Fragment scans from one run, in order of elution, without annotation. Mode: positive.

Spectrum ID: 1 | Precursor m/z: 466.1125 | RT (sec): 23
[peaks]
mz 252.071 abund 1.000
mz 216.031 abund 0.207
mz 162.075 abund 0.142
mz 155.014 abund 0.136
mz 253.074 abund 0.130
mz 162.021 abund 0.121
mz 234.060 abund 0.112
mz 206.066 abund 0.109
mz 198.020 abund 0.107
mz 180.993 abund 0.106
mz 136.060 abund 0.087
mz 192.050 abund 0.077
mz 255.041 abund 0.063
mz 319.058 abund 0.062
mz 154.030 abund 0.048
mz 391.076 abund 0.044
mz 337.071 abund 0.040

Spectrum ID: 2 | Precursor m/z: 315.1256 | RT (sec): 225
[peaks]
mz 149.060 abund 1.000
mz 105.034 abund 0.369
mz 150.065 abund 0.109
mz 179.105 abund 0.053
mz 123.078 abund 0.043

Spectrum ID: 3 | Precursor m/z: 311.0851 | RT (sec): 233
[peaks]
mz 156.078 abund 1.000
mz 108.045 abund 0.355
mz 156.013 abund 0.340
mz 311.085 abund 0.169
mz 154.062 abund 0.107
mz 245.106 abund 0.101
mz 92.051 abund 0.087
mz 218.026 abund 0.070
mz 173.060 abund 0.069
mz 157.081 abund 0.067
mz 155.070 abund 0.063
mz 230.083 abund 0.051
mz 141.054 abund 0.041

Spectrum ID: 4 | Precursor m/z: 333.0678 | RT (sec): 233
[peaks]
mz 149.061 abund 1.000
mz 105.035 abund 0.300
mz 333.067 abund 0.227
mz 150.064 abund 0.143

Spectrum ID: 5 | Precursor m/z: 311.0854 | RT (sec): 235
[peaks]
mz 156.078 abund 1.000
mz 108.045 abund 0.418
mz 156.013 abund 0.338
mz 311.086 abund 0.138
mz 92.050 abund 0.125
mz 154.063 abund 0.123
mz 245.107 abund 0.084
mz 173.060 abund 0.076
mz 157.081 abund 0.069
mz 155.070 abund 0.063
mz 218.025 abund 0.062
mz 230.082 abund 0.044
mz 141.054 abund 0.042

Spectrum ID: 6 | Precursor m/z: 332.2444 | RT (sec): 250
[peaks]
mz 149.059 abund 1.000
mz 85.029 abund 0.484
mz 332.245 abund 0.302
mz 105.032 abund 0.214
mz 144.103 abund 0.139
mz 150.064 abund 0.117
mz 145.049 abund 0.076
mz 153.130 abund 0.067
mz 255.158 abund 0.058
mz 95.084 abund 0.042
mz 97.064 abund 0.041

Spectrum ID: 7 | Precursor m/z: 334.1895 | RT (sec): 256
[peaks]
mz 149.059 abund 1.000
mz 105.034 abund 0.357
mz 150.063 abund 0.178
mz 97.066 abund 0.084
mz 109.066 abund 0.053
mz 111.043 abund 0.052
mz 113.064 abund 0.051

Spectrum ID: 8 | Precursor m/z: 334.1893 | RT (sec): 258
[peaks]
mz 149.059 abund 1.000
mz 105.034 abund 0.225
mz 150.063 abund 0.151
mz 123.080 abund 0.069
mz 97.066 abund 0.062
mz 277.138 abund 0.061
mz 169.084 abund 0.058
mz 85.030 abund 0.058
mz 131.070 abund 0.058
mz 95.086 abund 0.057
mz 115.074 abund 0.045

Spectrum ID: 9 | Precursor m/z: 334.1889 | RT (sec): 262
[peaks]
mz 149.060 abund 1.000
mz 105.035 abund 0.294
mz 150.065 abund 0.115
mz 97.065 abund 0.077

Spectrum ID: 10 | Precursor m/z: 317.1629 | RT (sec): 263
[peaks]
mz 149.060 abund 1.000
mz 105.034 abund 0.306
mz 150.065 abund 0.114
mz 101.060 abund 0.081
mz 106.036 abund 0.064
mz 123.080 abund 0.061
mz 95.086 abund 0.042
mz 240.089 abund 0.041

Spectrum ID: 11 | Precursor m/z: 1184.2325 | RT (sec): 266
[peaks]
mz 217.084 abund 1.000
mz 477.172 abund 0.907
mz 201.089 abund 0.817
mz 104.054 abund 0.698
mz 590.259 abund 0.697
mz 243.083 abund 0.637
mz 459.162 abund 0.593
mz 235.095 abund 0.495
mz 261.094 abund 0.476
mz 129.103 abund 0.472
mz 306.134 abund 0.452
mz 173.094 abund 0.341
mz 362.144 abund 0.338
mz 86.098 abund 0.327
mz 344.132 abund 0.322
mz 703.348 abund 0.259
mz 348.127 abund 0.239
mz 102.055 abund 0.221
mz 288.122 abund 0.219
mz 330.170 abund 0.203
mz 120.082 abund 0.202
mz 478.175 abund 0.193

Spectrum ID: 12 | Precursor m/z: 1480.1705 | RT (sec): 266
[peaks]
mz 477.172 abund 1.000
mz 590.257 abund 0.814
mz 459.161 abund 0.533
mz 703.345 abund 0.389
mz 217.085 abund 0.310
mz 243.083 abund 0.298
mz 104.054 abund 0.280
mz 362.144 abund 0.264
mz 261.093 abund 0.261
mz 591.265 abund 0.249
mz 129.104 abund 0.247
mz 201.089 abund 0.230
mz 478.178 abund 0.216
mz 344.132 abund 0.193
mz 306.137 abund 0.154
mz 235.096 abund 0.140
mz 460.165 abund 0.140
mz 330.172 abund 0.129
mz 1247.669 abund 0.121
mz 288.123 abund 0.120
mz 405.205 abund 0.114
mz 86.098 abund 0.114

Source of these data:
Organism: Rattus sp.
Instrument: maXis
Preparation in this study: C18 reversed-phase UHPLC with Bruker maXis Impact, positive polarity LC-MS/MS.
Material: pelvic floor muscle
Extract: dilution 1X
Dataset: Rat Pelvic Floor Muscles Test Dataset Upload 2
